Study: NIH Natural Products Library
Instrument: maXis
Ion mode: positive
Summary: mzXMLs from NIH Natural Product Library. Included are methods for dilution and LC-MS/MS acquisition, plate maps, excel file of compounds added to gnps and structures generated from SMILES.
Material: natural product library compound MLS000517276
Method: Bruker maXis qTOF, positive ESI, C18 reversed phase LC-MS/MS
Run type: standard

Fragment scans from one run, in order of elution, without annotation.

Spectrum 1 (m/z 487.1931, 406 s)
m/z 121.023 6443; 187.116 7290; 236.882 8645; 285.192 8985; 317.186 9999; 325.298 8985; 329.377 6609; 355.845 6443; 379.782 9326; 430.927 7627.

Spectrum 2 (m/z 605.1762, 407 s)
m/z 135.006 4953; 211.036 4111; 365.110 4672; 372.214 4484; 401.167 4018; 537.398 7568; 538.391 9999; 539.391 4953; 545.282 5327; 602.396 4018.

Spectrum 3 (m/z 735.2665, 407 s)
m/z 349.179 6965; 371.163 6788; 385.190 7142; 465.287 8039; 467.130 6071; 477.185 7502; 537.390 9999; 538.394 7502; 539.359 7142; 733.554 6251.

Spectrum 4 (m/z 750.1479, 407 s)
m/z 240.059 4758; 260.888 3786; 301.008 4370; 321.240 3884; 385.185 3979; 693.347 5434; 709.377 5532; 710.373 9999; 711.390 5434; 712.378 5825.

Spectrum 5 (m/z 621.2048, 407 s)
m/z 136.079 4954; 170.929 4773; 187.021 5763; 240.958 9999; 242.956 8105; 409.144 5134; 537.397 7116; 577.323 6932; 587.859 5314; 619.429 5314.

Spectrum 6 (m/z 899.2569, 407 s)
m/z 189.917 1529; 219.770 1843; 383.187 1490; 385.172 9999; 386.181 2392; 537.395 9804; 537.466 1608; 539.408 2627; 662.808 1529; 897.606 2040.

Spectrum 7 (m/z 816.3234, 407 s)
m/z 102.948 1418; 216.920 1595; 226.947 1631; 283.273 1880; 300.162 1772; 300.272 1844; 465.287 1595; 507.144 1844; 537.389 9999; 538.395 3261.

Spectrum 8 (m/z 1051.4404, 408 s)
m/z 537.394 9999; 538.396 3181; 539.397 1104; 540.397 159.

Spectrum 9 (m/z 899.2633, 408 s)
m/z 292.927 2472; 329.266 2416; 382.786 2585; 383.174 2303; 385.177 5898; 386.187 2416; 387.186 6122; 498.135 2529; 537.393 5336; 538.385 9999.

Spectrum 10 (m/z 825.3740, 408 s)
m/z 175.959 3164; 221.870 3735; 242.930 2912; 311.258 6264; 331.944 2595; 370.217 2849; 537.390 9999; 538.399 5444; 539.410 3227; 823.531 3037.

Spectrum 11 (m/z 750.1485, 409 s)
m/z 222.944 3901; 271.939 4714; 522.207 3740; 538.388 4553; 548.117 3820; 709.375 9916; 710.378 9999; 710.782 3496; 711.371 6747; 712.368 6015.

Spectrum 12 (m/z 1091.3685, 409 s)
m/z 240.964 8988; 243.852 3735; 409.148 9999; 411.147 4113; 412.153 3100; 509.105 3164; 537.379 4050; 577.333 8163; 578.334 3859; 579.335 7280.

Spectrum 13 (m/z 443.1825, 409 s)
m/z 153.087 8183; 155.002 9093; 201.115 8636; 251.956 9999; 294.145 9775; 335.033 8636; 383.176 8865; 386.100 9546; 403.323 8636; 427.028 9546.

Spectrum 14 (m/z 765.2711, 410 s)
m/z 220.975 5833; 249.163 5520; 250.181 4375; 405.973 4584; 517.275 4168; 537.393 9999; 538.379 7605; 638.865 4584; 698.436 4375; 731.482 4168.

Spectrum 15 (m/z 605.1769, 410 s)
m/z 253.034 2937; 254.994 2937; 273.181 2375; 368.003 2500; 436.964 2749; 537.387 9999; 537.476 3625; 538.397 4375; 539.380 2749; 602.064 3125.

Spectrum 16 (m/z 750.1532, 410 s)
m/z 335.872 3833; 336.985 4084; 426.732 3999; 538.408 3833; 539.400 3584; 685.286 3750; 693.344 7416; 709.382 9999; 710.390 9164; 711.377 6918.

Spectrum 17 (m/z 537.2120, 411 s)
m/z 162.989 3616; 171.060 3538; 239.022 3462; 369.213 9999; 398.958 3771; 411.732 3846; 469.401 3462; 486.157 3846; 534.366 4001; 534.499 4231.

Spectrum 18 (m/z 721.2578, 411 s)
m/z 115.077 6818; 148.086 6668; 176.060 7880; 184.891 7880; 243.930 7574; 322.111 6518; 366.786 6668; 589.067 9999; 665.271 8336; 718.428 8636.

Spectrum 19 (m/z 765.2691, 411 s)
m/z 160.862 5000; 194.931 5625; 249.152 3852; 251.132 5103; 297.016 4478; 386.194 4478; 392.138 4167; 536.770 5832; 537.391 9999; 703.458 4167.

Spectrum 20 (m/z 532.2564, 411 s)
m/z 115.026 4553; 124.112 4255; 132.988 4255; 143.017 9999; 161.029 4255; 200.858 3860; 235.003 5147; 355.283 4354; 436.307 3562; 516.392 3860.

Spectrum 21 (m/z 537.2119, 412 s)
m/z 97.087 6844; 138.139 6984; 155.955 6844; 198.978 7255; 301.001 6844; 369.199 9177; 385.158 9999; 407.237 7255; 437.950 7119; 513.601 8627.

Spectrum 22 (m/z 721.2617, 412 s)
m/z 159.999 7455; 260.940 5816; 267.084 5635; 371.175 9999; 579.326 7088; 640.093 6907; 643.224 7998; 690.793 7455; 691.777 7817; 719.564 7269.

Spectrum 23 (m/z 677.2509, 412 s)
m/z 163.035 5972; 200.951 6252; 211.010 7639; 224.949 8751; 348.079 5833; 370.378 7085; 481.260 5972; 537.398 9589; 538.388 9999; 540.405 7779.

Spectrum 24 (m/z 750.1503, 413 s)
m/z 429.181 2202; 648.753 2339; 663.055 2064; 676.944 3073; 693.343 2064; 695.383 2156; 709.376 9999; 710.388 7109; 711.380 4128; 712.376 2614.

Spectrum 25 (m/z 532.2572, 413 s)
m/z 115.024 4206; 135.117 4206; 143.013 9999; 144.021 4672; 184.896 5327; 209.248 3925; 253.024 3925; 342.985 4392; 343.258 4018; 403.185 3925.

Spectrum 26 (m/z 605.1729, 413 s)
m/z 143.086 1780; 180.950 1737; 218.989 1567; 231.939 1653; 371.167 1864; 533.786 1610; 537.398 9999; 538.404 3388; 539.408 1567; 540.382 1694.

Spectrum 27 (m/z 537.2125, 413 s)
m/z 162.973 7284; 200.858 5999; 207.036 7429; 234.998 6143; 303.860 9000; 369.206 9999; 438.117 6998; 473.848 6571; 499.976 6143; 535.709 6429.

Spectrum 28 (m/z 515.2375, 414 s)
m/z 105.002 828; 115.022 1803; 125.137 534; 130.926 641; 133.028 1055; 143.017 9999; 144.017 881; 145.012 2163; 161.026 1442; 163.029 641.

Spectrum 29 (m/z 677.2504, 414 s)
m/z 117.093 7027; 144.966 5359; 189.161 5595; 353.244 4882; 537.396 9999; 538.393 9404; 539.399 7499; 549.077 6308; 631.056 5120; 675.430 5836.

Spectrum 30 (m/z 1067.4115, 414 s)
m/z 321.176 1570; 489.832 1477; 537.397 3662; 538.395 1908; 539.391 2215; 553.364 9999; 554.372 6279; 555.273 1631; 555.351 2461; 555.384 2585.

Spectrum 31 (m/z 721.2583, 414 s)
m/z 114.955 9571; 184.896 8507; 226.957 8721; 326.789 8507; 371.153 8935; 434.002 9999; 505.326 7870; 537.406 8935; 611.939 9144; 708.539 7656.

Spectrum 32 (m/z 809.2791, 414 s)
m/z 108.948 6340; 184.888 7186; 185.893 6198; 293.064 5635; 341.085 6761; 536.249 6619; 537.388 9715; 538.405 9999; 766.893 6056; 807.507 7186.

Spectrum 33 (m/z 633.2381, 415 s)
m/z 131.047 3770; 149.944 3770; 158.964 9999; 159.079 3694; 180.969 3462; 370.420 4309; 401.135 3462; 414.896 3615; 425.495 3539; 431.708 3539.

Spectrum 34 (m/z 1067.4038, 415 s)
m/z 129.992 1405; 289.074 1433; 537.388 2010; 552.408 1763; 553.369 9999; 554.367 3911; 555.357 2231; 555.381 1543; 555.387 1708; 557.401 2286.

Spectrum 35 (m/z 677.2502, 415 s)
m/z 221.165 5584; 225.038 6490; 327.110 6103; 328.032 5971; 390.366 5711; 432.788 5452; 537.393 9999; 538.411 9740; 642.901 7008; 642.935 6230.

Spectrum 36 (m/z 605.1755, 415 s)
m/z 135.002 2312; 310.312 3117; 329.248 2312; 392.934 3278; 423.101 2097; 537.390 9999; 538.395 5698; 595.208 1827; 603.411 2741; 603.471 2151.

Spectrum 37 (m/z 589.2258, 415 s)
m/z 186.945 6626; 190.771 7144; 268.158 4935; 303.967 5847; 323.670 4935; 393.214 9999; 449.948 5068; 538.066 8052; 551.332 5326; 580.448 5714.

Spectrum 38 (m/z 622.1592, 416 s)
m/z 172.963 2964; 240.953 3642; 240.973 2900; 242.964 9999; 409.151 3086; 537.385 4875; 538.403 3332; 580.341 4135; 619.471 3950; 620.392 3332.

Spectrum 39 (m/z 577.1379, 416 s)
m/z 105.002 3359; 168.932 2959; 209.980 3200; 240.962 6557; 337.368 3601; 410.135 3120; 437.734 3999; 495.593 3921; 500.239 3039; 575.406 9999.

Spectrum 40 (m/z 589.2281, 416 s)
m/z 107.966 9999; 213.115 9299; 250.874 8773; 305.246 7191; 365.263 7191; 393.209 7191; 393.243 8773; 481.234 7372; 543.626 7372; 587.560 9299.

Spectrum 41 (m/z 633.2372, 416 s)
m/z 158.964 9999; 178.950 9999; 218.995 8263; 244.988 9351; 385.174 9785; 411.369 9785; 455.228 9131; 537.416 8263; 581.235 9351; 599.860 9785.

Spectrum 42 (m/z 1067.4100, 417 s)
m/z 352.901 1473; 363.842 1304; 519.813 1304; 551.406 2096; 553.367 9999; 554.363 3598; 555.245 2096; 555.374 2663; 556.384 1529; 633.384 1332.

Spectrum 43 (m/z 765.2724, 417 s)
m/z 184.887 7445; 251.182 4386; 253.055 4285; 385.178 4285; 392.690 4285; 537.393 9999; 538.408 4488; 539.370 4796; 584.343 4898; 686.986 4183.

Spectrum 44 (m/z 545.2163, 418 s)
m/z 212.969 9088; 232.995 9277; 247.023 9819; 252.974 9999; 333.163 8363; 385.224 7817; 402.847 9819; 405.151 7817; 413.082 7817; 489.978 9277.

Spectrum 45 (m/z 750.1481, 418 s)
m/z 571.229 1410; 653.304 2098; 689.293 1443; 693.338 1902; 696.353 1705; 709.133 1639; 709.379 9999; 710.375 7768; 711.362 2098; 712.383 2722.

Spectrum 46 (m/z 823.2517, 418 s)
m/z 123.090 3762; 155.071 3210; 216.907 3852; 236.968 5502; 295.228 3852; 306.147 4128; 357.142 3669; 537.383 9999; 690.401 4035; 758.489 3303.

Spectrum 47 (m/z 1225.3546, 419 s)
m/z 191.900 3530; 409.151 3269; 410.170 3725; 411.146 3269; 446.379 3398; 577.336 9999; 578.343 4641; 579.326 6274; 580.339 3530; 711.377 4443.

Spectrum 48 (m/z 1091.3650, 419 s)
m/z 240.958 5844; 338.312 2367; 340.986 3237; 409.145 5654; 412.172 2319; 445.967 2512; 549.259 2512; 577.341 9999; 578.340 5507; 579.331 4397.

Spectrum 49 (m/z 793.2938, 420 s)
m/z 200.954 2059; 242.952 2254; 278.178 1863; 323.878 2108; 395.839 3088; 490.075 2303; 537.389 9999; 537.462 2254; 539.373 3872; 691.473 2009.

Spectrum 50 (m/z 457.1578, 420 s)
m/z 107.049 5902; 117.867 9999; 120.156 3933; 227.133 5411; 261.133 4756; 271.231 6721; 322.257 6557; 331.135 9184; 338.895 5738; 353.218 5411.

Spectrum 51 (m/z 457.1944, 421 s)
m/z 189.956 7193; 214.150 6843; 218.177 6139; 240.967 6843; 261.137 7193; 287.149 7016; 393.223 8771; 423.097 7193; 442.653 9999; 450.045 6489.

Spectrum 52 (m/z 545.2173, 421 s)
m/z 121.012 7814; 136.891 9999; 235.940 7189; 263.031 6721; 272.107 6874; 279.205 7499; 290.070 7814; 319.271 7967; 431.531 6564; 512.222 8596.

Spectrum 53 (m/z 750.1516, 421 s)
m/z 247.023 3142; 537.387 3037; 653.317 4240; 693.351 3613; 693.395 3298; 695.338 5917; 709.380 9999; 710.373 8114; 711.369 4555; 712.399 4345.

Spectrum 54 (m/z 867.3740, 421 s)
m/z 162.010 826; 240.955 736; 331.890 772; 405.244 754; 429.153 898; 487.009 772; 508.324 1149; 537.394 9999; 538.395 2656; 539.399 1418.

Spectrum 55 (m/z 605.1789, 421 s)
m/z 177.113 1673; 353.273 1714; 508.881 1632; 532.394 1755; 537.389 9999; 538.391 1755; 539.399 1551; 539.462 1919; 545.400 1510; 588.411 1999.

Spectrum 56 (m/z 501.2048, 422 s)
m/z 158.964 9398; 184.885 9797; 212.003 6801; 226.953 7998; 305.162 7200; 318.218 8200; 362.806 9999; 394.336 9999; 394.391 6396; 484.346 8397.

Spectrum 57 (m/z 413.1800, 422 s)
m/z 133.140 9999; 147.834 5665; 217.099 7830; 244.816 3997; 279.976 6500; 298.207 6664; 299.270 7162; 303.891 7496; 327.088 7666; 396.409 5330.

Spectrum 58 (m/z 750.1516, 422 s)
m/z 169.965 2007; 388.218 1898; 433.293 1715; 537.395 2445; 638.291 1678; 680.416 2700; 693.357 4599; 709.376 9745; 710.378 9999; 711.374 7992.

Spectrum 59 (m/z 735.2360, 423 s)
m/z 227.952 5747; 259.921 5371; 291.070 6246; 525.281 4624; 537.386 9999; 591.886 4872; 592.884 6998; 706.966 5000; 731.965 6998; 733.499 5000.

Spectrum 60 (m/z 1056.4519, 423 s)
m/z 226.949 123; 441.539 110; 537.393 9999; 538.397 8451; 539.079 143; 539.394 4262; 539.551 114; 540.397 1356; 541.396 224; 542.388 110.

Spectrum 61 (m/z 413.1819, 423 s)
m/z 95.085 9812; 145.854 7358; 174.090 6978; 193.123 6791; 217.105 8112; 243.036 7732; 296.755 7170; 297.277 9999; 352.658 6978; 372.176 6604.

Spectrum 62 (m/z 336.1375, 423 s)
m/z 97.026 2120; 112.048 3042; 150.092 1612; 163.167 1705; 194.076 1659; 195.092 1936; 196.086 1659; 196.136 1659; 224.129 9999; 235.002 1612.

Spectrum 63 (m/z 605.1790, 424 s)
m/z 133.101 2749; 162.938 2688; 369.207 2937; 380.807 3125; 431.949 2688; 534.338 2876; 537.391 9062; 538.400 9999; 573.368 2876; 603.430 2812.

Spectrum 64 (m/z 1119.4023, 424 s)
m/z 116.053 2287; 123.946 1968; 430.915 2394; 463.199 2340; 470.117 2553; 536.706 2446; 537.392 9999; 538.408 8827; 546.158 2394; 579.302 2607.

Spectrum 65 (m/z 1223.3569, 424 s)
m/z 170.940 2881; 195.031 2988; 337.160 2934; 537.400 6957; 577.323 9999; 578.333 3152; 578.421 2610; 579.325 6523; 709.385 6303; 758.671 2663.

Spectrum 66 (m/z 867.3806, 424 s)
m/z 182.896 2486; 189.093 2805; 226.953 2221; 305.135 2697; 307.081 2434; 320.862 2486; 383.944 3122; 534.371 2328; 537.399 9999; 538.399 3808.

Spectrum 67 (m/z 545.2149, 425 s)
m/z 132.986 7906; 138.927 7906; 146.925 7311; 162.938 7458; 188.986 7010; 219.004 9398; 251.050 6863; 331.186 7906; 360.664 7311; 510.359 9999.

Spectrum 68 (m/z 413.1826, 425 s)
m/z 130.999 7141; 165.128 9048; 183.977 7380; 205.086 9999; 243.905 1190; 262.298 4524; 298.871 7619; 310.312 8097; 331.382 9287; 371.171 6907.

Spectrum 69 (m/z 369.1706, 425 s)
m/z 132.070 6457; 156.985 8330; 170.891 6457; 174.132 8120; 236.925 9373; 243.206 3542; 303.191 9162; 324.324 6038; 365.282 2290; 367.213 9999.

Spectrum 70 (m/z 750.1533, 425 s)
m/z 505.841 1647; 580.337 1738; 693.029 1463; 693.335 1463; 695.344 1799; 709.373 9999; 709.478 1555; 710.388 4694; 711.380 5424; 712.376 5336.

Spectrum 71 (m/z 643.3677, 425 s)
m/z 121.012 8361; 137.009 8361; 166.073 9999; 221.209 6719; 255.233 9016; 283.263 9016; 311.288 7046; 393.313 6719; 408.029 6391; 640.420 9835.

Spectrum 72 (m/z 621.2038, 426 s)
m/z 173.028 3740; 206.765 4045; 222.947 3894; 240.963 9311; 242.960 3969; 537.391 9999; 538.397 4121; 553.236 4426; 577.337 8017; 578.345 6030.

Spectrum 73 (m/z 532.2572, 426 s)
m/z 105.006 3757; 133.027 2954; 143.017 9999; 161.029 3825; 230.934 2551; 292.256 2685; 329.207 3623; 371.213 2954; 409.356 2551; 423.190 2685.

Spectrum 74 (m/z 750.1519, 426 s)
m/z 226.947 1273; 539.387 1344; 693.345 3091; 695.329 1439; 695.340 1485; 696.354 1863; 709.375 9999; 710.379 2406; 711.378 3796; 712.380 2287.

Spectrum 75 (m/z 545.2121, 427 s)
m/z 102.984 3930; 107.086 3846; 119.088 9999; 139.006 3332; 147.188 4188; 179.040 3418; 228.897 3759; 245.012 3332; 283.263 3332; 499.317 3676.

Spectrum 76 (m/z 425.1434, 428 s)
m/z 165.965 8230; 261.110 4901; 267.761 5683; 284.200 980; 307.266 9604; 318.258 7057; 322.093 5489; 354.825 4312; 357.993 9999; 360.112 9604.

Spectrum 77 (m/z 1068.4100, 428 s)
m/z 158.967 1188; 537.385 1367; 552.397 1637; 553.253 9999; 553.365 5043; 554.260 3610; 554.376 2780; 555.256 2331; 555.370 1793; 556.368 1929.

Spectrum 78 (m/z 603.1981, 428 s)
m/z 184.888 9668; 186.961 4665; 226.159 5000; 323.348 5668; 359.165 4221; 363.164 4445; 366.032 4665; 537.392 9999; 538.389 4665; 539.485 4334.

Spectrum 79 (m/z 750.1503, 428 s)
m/z 191.033 1398; 195.084 1542; 387.223 1277; 410.151 1229; 695.335 1783; 709.378 9999; 710.382 5371; 711.378 4868; 711.441 1373; 712.383 2289.

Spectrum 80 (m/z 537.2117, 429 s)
m/z 128.957 6712; 137.063 6140; 156.094 6712; 162.974 6712; 199.099 7711; 267.049 8428; 310.085 6712; 369.211 9999; 397.866 6426; 504.531 6285.

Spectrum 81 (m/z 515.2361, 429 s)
m/z 101.013 814; 115.022 3149; 116.022 1186; 117.021 991; 133.002 814; 133.034 1487; 143.017 9999; 144.019 2301; 145.016 1380; 210.075 1080.

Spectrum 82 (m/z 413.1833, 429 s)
m/z 145.952 6980; 149.054 7459; 220.769 6507; 275.129 6664; 325.959 9042; 350.751 6186; 371.161 5870; 378.431 6980; 394.123 5870; 398.430 9999.

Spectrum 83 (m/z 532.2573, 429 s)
m/z 115.024 9999; 143.019 8043; 144.973 8261; 158.957 8043; 161.021 9787; 255.147 8479; 389.125 8697; 403.184 9351; 490.296 9351; 530.312 9787.

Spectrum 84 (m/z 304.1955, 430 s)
m/z 135.108 1177; 156.956 3430; 175.825 3235; 212.233 9999; 216.103 3725; 287.149 3921; 290.186 2353.

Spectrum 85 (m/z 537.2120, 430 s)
m/z 128.952 7073; 147.150 5485; 184.885 5730; 186.888 5974; 192.093 8050; 243.998 6585; 369.207 9999; 385.853 5730; 440.194 5608; 496.879 5730.

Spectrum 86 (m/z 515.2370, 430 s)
m/z 102.011 1058; 104.999 4306; 106.993 1058; 107.970 1133; 115.021 6347; 127.958 1158; 133.033 2115; 143.017 9999; 144.022 1411; 420.391 1260.

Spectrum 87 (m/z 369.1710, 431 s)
m/z 165.983 7456; 214.133 9999; 256.267 5764; 271.861 848; 280.060 6440; 283.252 5764; 324.328 8304.

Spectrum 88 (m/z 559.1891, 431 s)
m/z 117.093 7592; 158.964 6110; 242.208 7772; 273.955 5369; 275.030 5555; 281.290 9999; 388.944 7034; 438.213 6662; 454.154 6479; 513.380 8330.

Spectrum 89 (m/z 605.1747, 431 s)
m/z 208.931 1454; 216.993 1522; 325.280 1765; 420.856 1695; 520.866 1937; 537.396 9999; 538.400 2422; 539.391 3217; 603.388 1626; 603.434 2180.

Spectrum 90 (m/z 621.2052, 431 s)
m/z 106.957 4123; 180.953 4504; 240.958 9999; 242.958 7862; 379.868 4885; 409.137 4426; 409.165 4123; 412.366 4885; 537.396 5876; 596.379 4123.

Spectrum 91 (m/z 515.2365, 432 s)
m/z 105.002 2588; 107.000 1067; 115.023 1522; 139.070 969; 143.017 9999; 144.017 889; 145.013 1402; 161.025 1522; 162.027 870; 419.828 948.

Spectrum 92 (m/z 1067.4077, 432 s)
m/z 156.963 1975; 203.129 2140; 332.843 2221; 411.700 1975; 537.409 3374; 538.391 3003; 551.415 2304; 553.371 9999; 554.372 8437; 555.372 3291.

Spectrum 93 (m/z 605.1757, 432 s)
m/z 95.091 2790; 172.971 2500; 417.511 2732; 537.393 9999; 538.391 3662; 539.375 4011; 569.856 2790; 588.815 4419; 601.864 2907; 603.452 3022.

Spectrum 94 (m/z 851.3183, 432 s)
m/z 144.021 1260; 145.018 1131; 243.942 1131; 265.957 1105; 336.276 1157; 390.256 1285; 537.391 9999; 538.404 4318; 539.253 1080; 539.393 1131.

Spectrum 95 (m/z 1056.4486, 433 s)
m/z 537.394 9999; 537.550 143; 538.238 158; 538.274 145; 538.397 9433; 539.397 4482; 539.453 264; 540.395 976; 541.398 165; 541.514 167.

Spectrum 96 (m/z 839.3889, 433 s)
m/z 184.896 3593; 226.945 3437; 233.077 3750; 325.267 7421; 326.275 5312; 537.396 9999; 538.403 8046; 539.383 3672; 729.082 3437; 837.548 9843.

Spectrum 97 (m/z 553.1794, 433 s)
m/z 133.977 4499; 158.956 4899; 184.888 4299; 260.908 3899; 271.221 4199; 347.875 4499; 385.201 3999; 482.273 3701; 551.398 3501; 551.614 9999.

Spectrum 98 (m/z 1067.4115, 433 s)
m/z 242.916 1966; 382.865 1797; 494.784 1763; 519.509 1728; 537.382 2812; 551.421 3559; 552.421 1864; 553.368 9999; 554.373 2339; 555.359 3423.

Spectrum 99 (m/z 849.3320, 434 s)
m/z 108.050 994; 295.782 1193; 338.353 934; 371.156 914; 466.327 974; 494.013 954; 537.392 9999; 538.398 5346; 539.416 1629; 540.391 1053.

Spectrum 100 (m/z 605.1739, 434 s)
m/z 149.044 1543; 266.944 1266; 296.316 1357; 369.207 1266; 537.390 9999; 538.395 2005; 539.381 1975; 540.303 1327; 565.498 1512; 603.405 3364.
